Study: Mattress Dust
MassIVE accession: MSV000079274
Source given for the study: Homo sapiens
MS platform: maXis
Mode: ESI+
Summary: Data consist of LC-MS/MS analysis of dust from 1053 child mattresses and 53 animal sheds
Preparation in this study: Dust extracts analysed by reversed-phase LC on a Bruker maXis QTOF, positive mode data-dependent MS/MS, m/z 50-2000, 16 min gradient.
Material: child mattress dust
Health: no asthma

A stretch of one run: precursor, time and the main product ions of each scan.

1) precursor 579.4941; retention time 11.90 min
strong (>30%): 579.494
medium (5-30%): 577.405 326.304

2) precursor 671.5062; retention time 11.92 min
strong (>30%): 671.507
weak (<5%): 228.203 227.201 669.482

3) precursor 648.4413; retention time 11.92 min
strong (>30%): 648.442
weak (<5%): 647.552 647.443 648.577

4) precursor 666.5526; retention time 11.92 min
strong (>30%): 255.232 227.201
medium (5-30%): 256.235 228.203 177.110 199.170 663.542 311.298 133.086 200.172
weak (<5%): 309.281

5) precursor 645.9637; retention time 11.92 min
strong (>30%): 643.498 117.092 614.332

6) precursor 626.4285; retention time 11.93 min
strong (>30%): 626.429
weak (<5%): 606.057 539.417 117.090

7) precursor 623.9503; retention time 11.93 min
strong (>30%): 227.201 621.055 621.408 569.322 621.537 228.206 255.268

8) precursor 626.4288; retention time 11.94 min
strong (>30%): 626.429
weak (<5%): 228.203 227.201 569.306 133.083 242.213 624.918

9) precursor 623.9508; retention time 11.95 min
strong (>30%): 227.200
medium (5-30%): 228.203 621.545 569.316 255.229 622.422 117.092 621.061 177.113

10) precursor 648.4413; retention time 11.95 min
strong (>30%): 648.442
weak (<5%): 646.445

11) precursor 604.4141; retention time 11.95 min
strong (>30%): 604.414
weak (<5%): 227.200 583.329

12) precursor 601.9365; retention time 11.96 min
strong (>30%): 309.278 583.332 133.087 166.091 177.110 599.451

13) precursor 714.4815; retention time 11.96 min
strong (>30%): 714.480
medium (5-30%): 713.495 713.996

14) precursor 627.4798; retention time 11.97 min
strong (>30%): 627.480
weak (<5%): 227.201 625.431 229.206 228.202

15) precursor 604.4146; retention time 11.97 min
strong (>30%): 604.414
weak (<5%): 227.201 583.331 310.283 601.443

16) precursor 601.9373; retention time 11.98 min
strong (>30%): 309.277 583.328 599.479
medium (5-30%): 117.093 310.283 584.335

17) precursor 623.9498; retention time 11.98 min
strong (>30%): 227.200 255.232
medium (5-30%): 228.202 199.169 256.234
weak (<5%): 229.210 133.085 171.138

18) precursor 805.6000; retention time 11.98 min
strong (>30%): 805.598
medium (5-30%): 307.262 803.587

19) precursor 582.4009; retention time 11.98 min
strong (>30%): 582.401
medium (5-30%): 579.494 580.499
weak (<5%): 539.305 481.260

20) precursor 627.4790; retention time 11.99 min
strong (>30%): 627.479
weak (<5%): 625.416

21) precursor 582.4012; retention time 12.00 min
strong (>30%): 582.401
medium (5-30%): 579.492 580.495
weak (<5%): 481.258 539.308 540.306

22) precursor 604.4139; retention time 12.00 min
strong (>30%): 604.414
weak (<5%): 603.415

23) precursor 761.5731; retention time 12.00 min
strong (>30%): 761.573
weak (<5%): 758.537 177.112 307.262

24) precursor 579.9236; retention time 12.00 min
strong (>30%): 577.040 576.706 539.299 481.262

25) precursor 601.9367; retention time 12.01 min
strong (>30%): 309.278 599.467
medium (5-30%): 310.281

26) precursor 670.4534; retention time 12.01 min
strong (>30%): 670.454
weak (<5%): 668.572 667.581

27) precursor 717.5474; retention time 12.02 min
strong (>30%): 717.548
medium (5-30%): 714.515
weak (<5%): 715.523 714.981 713.521 283.265

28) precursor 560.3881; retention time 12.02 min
strong (>30%): 560.389
weak (<5%): 553.320

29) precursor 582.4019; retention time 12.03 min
strong (>30%): 582.401
medium (5-30%): 579.497 227.200 580.496 228.204

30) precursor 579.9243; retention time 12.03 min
strong (>30%): 227.200
medium (5-30%): 228.203 255.234 199.169 177.111
weak (<5%): 283.260
